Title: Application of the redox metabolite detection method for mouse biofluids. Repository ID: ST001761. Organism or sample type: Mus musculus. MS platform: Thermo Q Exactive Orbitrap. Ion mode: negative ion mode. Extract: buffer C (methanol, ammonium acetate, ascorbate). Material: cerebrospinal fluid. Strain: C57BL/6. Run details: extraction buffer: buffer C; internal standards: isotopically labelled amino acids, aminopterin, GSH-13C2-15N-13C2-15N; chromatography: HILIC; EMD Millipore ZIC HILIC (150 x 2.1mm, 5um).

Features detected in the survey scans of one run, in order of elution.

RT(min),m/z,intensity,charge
17.81,108.022,1.7e4,-
17.81,173.118,1.7e4,-
17.84,156.908,8.9e4,-
17.84,232.937,3.1e4,-
17.84,167.038,2.5e4,-
17.84,280.905,2.4e4,-
17.84,255.919,2.1e4,-
17.84,270.893,1.8e4,-
17.86,173.958,3.2e4,-
17.86,123.045,1.9e4,-
17.86,235.904,1.9e4,-
17.86,299.888,1.8e4,-
17.89,96.977,5.7e4,-
17.89,174.954,2.0e4,-
17.89,163.025,1.8e4,-
17.89,199.134,1.8e4,-
17.91,351.057,5.4e4,-
17.91,332.063,2.6e4,-
17.91,414.846,2.7e4,-
17.91,138.942,2.2e4,-
17.91,113.036,2.1e4,-
17.91,288.887,1.7e4,-
17.94,325.185,1.0e5,-
17.94,74.025,1.9e4,-
17.99,134.047,3.2e4,-
17.99,187.061,1.9e4,-
17.99,260.929,1.6e4,-
17.99,213.150,1.6e4,-
18.01,131.071,2.5e4,-
18.01,242.221,2.1e4,-
18.01,152.989,1.8e4,-
18.04,141.056,2.3e4,-
18.04,90.028,2.0e4,-
18.04,139.077,1.7e4,-
18.04,214.000,1.7e4,-
18.04,113.036,1.7e4,-
18.06,314.886,1.1e5,-
18.06,144.030,2.2e4,-
18.06,112.999,2.1e4,-
18.06,142.981,1.9e4,-
18.06,190.919,1.7e4,-
18.06,464.991,1.7e4,-
18.09,178.096,2.4e4,-
18.09,165.997,2.1e4,-
18.09,153.031,1.7e4,-
18.09,295.885,1.7e4,-
18.11,332.062,7.2e4,-
18.11,306.986,4.2e4,-
18.11,364.991,3.2e4,-
18.11,187.061,2.5e4,-
18.11,208.954,2.0e4,-
18.11,220.936,1.9e4,-
18.11,97.030,1.9e4,-
18.11,213.143,1.7e4,-
18.11,198.004,1.6e4,-
18.14,406.903,7.9e4,-
18.14,134.047,2.7e4,-
18.14,166.957,2.4e4,-
18.14,211.134,2.2e4,-
18.14,233.191,2.2e4,-
18.14,149.061,1.8e4,-
18.14,158.976,1.7e4,-
18.14,157.909,1.7e4,-
18.16,167.038,1.9e4,-
18.16,328.888,1.7e4,-
18.19,88.040,4.1e4,-
18.19,145.087,2.2e4,-
18.19,221.118,2.2e4,-
18.19,344.853,2.0e4,-
18.19,133.066,2.0e4,-
18.19,163.113,1.8e4,-
18.21,249.171,2.1e4,-
18.21,294.135,1.8e4,-
18.24,103.040,3.2e4,-
18.26,336.868,4.7e4,-
18.26,134.047,3.3e4,-
18.26,159.103,2.1e4,-
18.26,166.051,2.1e4,-
18.26,199.134,2.0e4,-
18.26,139.077,1.9e4,-
18.29,212.002,2.8e4,-
18.29,153.092,2.4e4,-
18.29,296.883,1.6e4,-
18.31,154.960,1.3e5,-
18.31,125.061,2.3e4,-
18.31,239.140,2.3e4,-
18.31,208.954,1.9e4,-
18.31,194.940,1.7e4,-
18.34,221.182,2.1e4,-
18.34,166.023,1.9e4,-
18.34,143.035,1.9e4,-
18.36,165.997,1.6e4,-
18.39,134.047,2.4e4,-
18.39,94.030,1.7e4,-
18.41,123.009,2.4e4,-
18.41,227.071,2.2e4,-
18.41,201.113,2.1e4,-
18.41,169.098,1.9e4,-
18.44,198.990,2.6e4,-
18.44,123.902,2.3e4,-
18.46,306.985,1.1e5,-
18.46,332.063,6.8e4,-
18.46,364.991,5.7e4,-
18.46,257.981,4.6e4,-
18.46,416.947,3.1e4,-
18.46,198.004,2.2e4,-
18.46,174.041,2.0e4,-
18.46,297.883,1.7e4,-
18.49,256.890,2.6e4,-
18.49,173.118,1.8e4,-
18.52,169.087,4.0e4,-
18.52,154.972,2.9e4,-
18.52,74.025,2.5e4,-
18.52,130.051,2.1e4,-
18.52,145.087,1.9e4,-
18.52,199.983,1.8e4,-
18.52,142.051,1.7e4,-
18.52,112.988,1.7e4,-
18.54,126.020,2.8e4,-
18.54,86.025,2.7e4,-
18.54,134.047,2.2e4,-
18.54,111.028,1.8e4,-
18.54,163.077,1.7e4,-
18.57,93.019,3.7e4,-
18.57,288.887,2.2e4,-
18.59,256.916,1.6e4,-
18.62,154.947,7.0e4,-
18.62,194.906,3.4e4,-
18.62,213.999,2.1e4,-
18.64,169.087,3.2e4,-
18.64,134.047,2.3e4,-
18.64,306.897,2.3e4,-
18.64,127.015,1.7e4,-
18.67,118.009,3.4e4,-
18.67,133.066,2.4e4,-
18.67,86.025,2.3e4,-
18.67,166.015,2.1e4,-
18.69,194.952,9.7e4,-
18.69,276.901,3.6e4,-
18.69,165.997,2.1e4,-
18.69,196.936,2.1e4,-
18.69,277.145,2.0e4,-
18.69,255.901,1.8e4,-
18.72,416.853,1.7e4,-
18.74,224.083,3.1e4,-
18.77,376.861,7.1e4,-
18.77,176.942,3.6e4,-
18.77,159.066,3.3e4,-
18.77,258.921,2.6e4,-
18.77,187.061,1.8e4,-
18.77,343.870,1.7e4,-
18.79,93.019,4.0e4,-
18.79,134.973,2.1e4,-
18.79,233.191,1.9e4,-
18.79,220.936,1.9e4,-
18.79,199.134,1.8e4,-
18.79,207.139,1.8e4,-
18.82,134.047,2.4e4,-
18.82,211.134,2.4e4,-
18.82,163.077,1.7e4,-
18.84,332.063,3.9e4,-
18.84,306.985,3.5e4,-
18.84,297.153,2.4e4,-
18.84,257.982,2.1e4,-
18.84,364.992,1.8e4,-
18.84,297.883,1.8e4,-
18.84,149.061,1.7e4,-
18.84,130.087,1.7e4,-
18.87,169.087,3.4e4,-
18.89,294.912,6.1e4,-
18.89,116.929,4.4e4,-
18.89,167.038,2.1e4,-
18.89,130.051,2.0e4,-
18.89,213.143,1.8e4,-
18.92,299.888,2.4e4,-
18.92,142.981,2.0e4,-
18.92,352.870,1.7e4,-
18.92,340.898,1.7e4,-
18.94,426.858,1.8e4,-
18.97,127.040,2.1e4,-
18.97,163.113,1.8e4,-
18.97,214.000,1.8e4,-
18.99,134.047,2.6e4,-
18.99,133.066,2.2e4,-
18.99,198.004,2.1e4,-
19.01,343.871,1.7e4,-
19.02,234.945,5.6e4,-
19.02,382.866,5.5e4,-
19.02,316.894,5.2e4,-
19.02,310.878,4.1e4,-
19.02,350.870,3.4e4,-
19.02,352.894,2.8e4,-
19.02,482.825,2.7e4,-
19.02,288.887,2.7e4,-
19.02,96.985,2.4e4,-
19.02,123.009,2.4e4,-
19.02,588.789,2.4e4,-
19.02,448.837,2.2e4,-
19.02,139.076,1.8e4,-
19.02,361.865,1.7e4,-
19.02,236.174,1.7e4,-
19.04,328.879,9.0e4,-
19.04,355.879,4.0e4,-
19.04,300.917,3.5e4,-
19.04,286.922,2.8e4,-
19.04,488.828,2.4e4,-
19.04,335.882,2.2e4,-
19.04,141.056,2.2e4,-
19.04,131.071,2.1e4,-
19.04,201.113,1.8e4,-
19.04,322.893,1.6e4,-
19.07,336.889,2.7e4,-
19.07,340.909,2.4e4,-
19.07,422.858,2.4e4,-
19.07,312.902,1.9e4,-
19.07,90.028,1.7e4,-
19.07,149.061,1.7e4,-
19.09,394.851,5.9e4,-
19.09,418.866,2.0e4,-
19.09,434.843,6.6e4,-
19.09,311.891,6.4e4,-
19.09,500.815,4.4e4,-
19.09,338.885,3.1e4,-
19.09,406.881,2.7e4,-
19.09,388.865,2.3e4,-
19.09,470.838,2.1e4,-
19.09,153.092,2.0e4,-
19.09,600.797,1.7e4,-
19.09,452.837,1.7e4,-
19.09,368.872,1.6e4,-
19.11,306.922,6.9e4,-
19.12,344.878,9.7e4,-
19.12,291.895,8.8e4,-
19.12,266.929,8.4e4,-
19.12,391.867,3.8e4,-
19.12,438.865,3.6e4,-
19.12,224.083,3.6e4,-
19.12,303.903,2.6e4,-
19.12,424.853,2.5e4,-
19.12,558.803,2.5e4,-
19.12,594.794,2.5e4,-
19.12,522.806,2.3e4,-
19.12,606.780,2.3e4,-
19.12,233.191,1.9e4,-
19.12,145.087,1.9e4,-
19.12,108.045,1.8e4,-
19.12,280.942,1.7e4,-
19.12,358.881,1.7e4,-
19.12,441.846,1.6e4,-
19.14,456.834,2.5e4,-
19.14,397.860,7.4e4,-
19.14,450.842,6.1e4,-
19.14,478.858,5.4e4,-
19.14,408.858,3.3e4,2
19.14,456.856,3.0e4,-
19.14,462.849,2.6e4,-
19.14,444.849,2.6e4,-
19.14,495.835,2.6e4,-
19.14,515.831,2.5e4,-
19.14,568.814,2.2e4,-
19.14,370.889,2.2e4,-
19.14,514.824,2.0e4,-
19.14,134.047,2.0e4,-
19.14,621.798,2.0e4,-
19.14,924.679,2.0e4,-
19.14,497.831,1.9e4,-
19.14,477.834,1.8e4,-
19.14,628.773,1.8e4,-
19.16,364.874,8.0e4,1
19.16,412.886,4.2e4,-
19.17,523.820,5.1e4,-
19.17,576.803,4.8e4,-
19.17,356.885,4.0e4,-
19.17,503.823,4.0e4,-
19.17,416.842,3.6e4,-
19.17,122.033,2.9e4,-
19.17,350.892,2.9e4,-
19.17,117.056,2.8e4,-
19.17,375.869,2.5e4,-
19.17,693.765,2.0e4,1
19.17,125.024,2.0e4,-
19.17,673.770,1.9e4,-
19.17,143.035,1.8e4,-
19.17,423.871,1.7e4,-
19.19,417.855,6.5e4,-
19.19,96.977,6.0e4,-
19.19,715.756,4.4e4,-
19.19,662.772,4.2e4,-
19.19,682.771,3.8e4,-
19.19,384.876,3.5e4,-
19.19,409.868,3.1e4,-
19.19,841.719,2.9e4,-
19.19,518.850,2.9e4,-
19.19,93.018,2.8e4,-
19.19,389.871,2.7e4,-
19.19,505.834,2.6e4,-
19.19,601.800,2.6e4,-
19.19,524.830,2.3e4,-
19.19,548.816,2.3e4,-
19.19,578.814,2.1e4,-
19.19,373.885,2.1e4,-
19.19,346.914,2.1e4,-
19.19,640.782,1.7e4,-
19.19,631.798,1.7e4,-
19.19,258.909,1.7e4,-
19.21,372.894,5.5e4,-
19.21,556.807,5.1e4,-
19.22,629.787,3.8e4,-
19.22,609.790,3.5e4,-
19.22,201.113,2.0e4,-
19.22,166.051,1.6e4,-
19.24,403.875,2.1e4,-
19.24,220.147,3.3e4,-
19.24,155.071,2.8e4,-
19.24,598.810,2.4e4,-
19.24,947.683,2.4e4,-
19.24,852.717,2.3e4,-
19.24,145.087,2.0e4,-
19.24,163.113,2.0e4,-
19.24,182.964,1.9e4,-
19.24,153.031,1.9e4,-
19.24,558.818,1.7e4,-
19.27,439.863,5.3e4,-
19.27,735.753,3.5e4,-
19.27,757.761,3.2e4,-
19.27,800.734,3.2e4,-
19.27,93.019,3.1e4,-
19.27,768.740,3.0e4,-
19.27,111.020,3.0e4,-
19.27,674.781,2.1e4,-
19.27,202.953,2.0e4,-
19.27,187.061,1.9e4,-
19.27,232.925,1.8e4,-
19.29,788.738,3.6e4,-
19.29,178.095,2.7e4,-
19.29,431.030,1.8e4,-
19.29,236.174,1.6e4,-
19.32,394.966,7.9e4,-
19.32,386.881,5.8e4,-
19.32,789.743,3.5e4,-
19.32,176.028,3.3e4,-
19.32,951.696,2.6e4,-
19.34,931.195,5.1e4,-
19.34,898.711,3.4e4,-
19.34,803.407,3.4e4,-
19.34,684.781,3.3e4,-
19.34,419.867,3.0e4,-
19.34,874.705,2.7e4,-
19.34,221.182,2.5e4,-
19.34,896.709,1.9e4,-
19.34,226.018,1.7e4,-
19.37,560.818,4.7e4,-
19.37,767.753,4.7e4,-
19.37,894.704,4.5e4,-
19.37,134.047,3.2e4,-
19.37,944.362,3.1e4,-
19.37,984.677,2.5e4,-
19.37,932.698,2.4e4,-
19.37,580.813,2.3e4,-
19.40,895.707,5.9e4,-
19.40,118.009,3.2e4,-
19.40,212.002,2.3e4,-
19.40,151.076,2.2e4,-
19.40,254.221,1.7e4,-
19.42,465.856,2.7e4,-
19.42,213.143,2.3e4,-
19.45,100.989,3.6e4,-
19.45,122.963,2.6e4,-
19.45,179.056,2.5e4,-
19.45,280.207,2.0e4,-
19.45,356.904,1.8e4,-
19.47,944.027,9.6e4,-
19.47,772.249,7.5e4,2
19.47,686.280,7.4e4,2
19.47,253.927,5.7e4,-
19.47,228.943,4.7e4,-
19.47,614.803,4.0e4,-
19.47,492.845,2.3e4,-
19.47,159.103,2.2e4,-
19.47,133.066,1.9e4,-
19.47,648.120,1.6e4,-
19.50,401.370,1.4e5,-
19.50,767.418,1.2e5,-
19.50,825.732,1.1e5,-
19.50,878.214,7.0e4,-
19.50,792.746,6.2e4,-
19.50,162.967,3.3e4,-
19.50,719.100,3.2e4,-
19.50,159.066,2.8e4,-
19.50,188.948,2.7e4,-
19.50,125.024,2.6e4,-
19.50,697.109,2.4e4,-
19.50,917.704,2.3e4,-
19.50,651.794,2.2e4,-
19.50,303.903,2.2e4,-
19.50,79.865,2.1e4,-
19.50,916.703,2.1e4,-
19.50,692.785,2.1e4,-
19.50,336.890,1.9e4,-
19.50,79.864,1.8e4,-
